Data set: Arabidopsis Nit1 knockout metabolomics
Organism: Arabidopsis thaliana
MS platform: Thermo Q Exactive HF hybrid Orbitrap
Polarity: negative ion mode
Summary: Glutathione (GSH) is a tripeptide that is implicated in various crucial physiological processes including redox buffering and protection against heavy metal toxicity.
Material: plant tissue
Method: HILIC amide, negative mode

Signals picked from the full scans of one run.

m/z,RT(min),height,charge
115.003,3.64,9.1e5,-
91.002,3.65,1.7e6,-
100.932,3.66,1.6e6,-
100.003,3.67,3.5e6,-
198.077,3.67,3.7e5,1
129.018,3.68,7.7e5,-
152.034,3.68,3.9e5,1
210.088,3.68,2.6e5,-
301.032,3.68,2.5e5,1
100.003,3.70,3.3e6,-
197.807,3.70,2.3e6,1
195.810,3.70,1.9e6,1
146.965,3.70,1.8e6,-
433.208,3.70,1.6e6,1
203.997,3.70,1.6e6,1
134.894,3.70,7.9e5,-
319.996,3.70,5.2e5,-
399.093,3.70,4.8e5,1
416.084,3.70,4.8e5,1
201.802,3.70,2.5e5,-
129.038,3.71,4.7e5,-
146.965,3.73,1.3e6,-
142.998,3.73,9.1e5,-
115.002,3.73,7.1e5,-
106.980,3.73,7.0e5,-
99.008,3.73,4.8e5,-
304.022,3.73,3.3e5,-
280.046,3.74,1.3e6,1
192.033,3.75,1.0e6,-
142.998,3.75,1.0e6,-
108.975,3.77,3.0e5,-
99.008,3.78,5.4e5,-
100.003,3.78,3.4e6,-
100.932,3.79,1.6e6,-
128.009,3.79,1.5e6,-
129.018,3.80,1.1e6,-
142.998,3.80,1.1e6,-
207.932,3.80,8.1e5,-
405.141,3.80,5.3e5,1
236.951,3.80,3.6e5,-
128.009,3.81,1.4e6,1
299.008,3.81,2.8e5,-
493.175,3.82,2.0e6,-
344.099,3.82,1.3e6,1
99.008,3.82,6.1e5,-
191.958,3.82,5.5e5,-
252.925,3.82,4.6e5,-
111.008,3.82,3.1e5,-
129.018,3.86,9.8e5,-
494.179,3.86,4.4e5,-
509.170,3.86,2.6e5,-
495.154,3.86,2.5e5,1
73.028,3.90,1.9e6,-
421.164,3.91,1.1e6,-
132.867,3.91,1.1e6,-
147.065,3.91,9.4e5,-
129.018,3.91,9.3e5,-
134.894,3.91,5.9e5,-
423.161,3.91,3.3e5,1
309.119,3.91,3.2e5,-
122.024,3.91,3.0e5,-
117.012,3.91,2.7e5,-
91.002,3.92,1.7e6,-
117.040,3.92,3.3e5,-
73.028,3.93,3.2e6,-
122.975,3.94,1.3e6,-
277.861,3.94,4.4e5,-
279.858,3.94,3.8e5,-
201.996,3.94,3.4e5,-
309.047,3.94,3.4e5,-
128.931,3.94,2.6e5,-
503.214,3.94,2.5e5,1
273.002,3.95,3.6e5,-
216.944,3.95,3.6e5,-
113.023,3.95,3.3e5,-
73.028,3.96,3.9e6,1
118.021,3.96,3.5e6,1
99.008,3.96,2.3e6,-
217.970,3.96,4.1e5,-
91.002,3.97,1.6e6,1
71.013,3.97,4.5e5,-
253.093,3.99,4.2e6,1
149.045,3.99,4.9e5,-
189.076,3.99,3.8e5,-
117.042,3.99,2.6e5,-
91.002,4.00,1.7e6,1
240.036,4.00,4.1e5,-
367.080,4.00,2.8e5,-
100.003,4.01,3.2e6,-
167.045,4.01,1.6e6,-
146.965,4.01,1.6e6,-
377.109,4.01,1.3e6,1
147.065,4.01,1.2e6,-
142.998,4.01,7.7e5,-
394.099,4.01,5.4e5,1
243.064,4.01,3.0e5,-
135.920,4.01,2.6e5,-
132.867,4.02,1.1e6,-
189.857,4.02,7.5e5,-
226.108,4.03,2.8e6,1
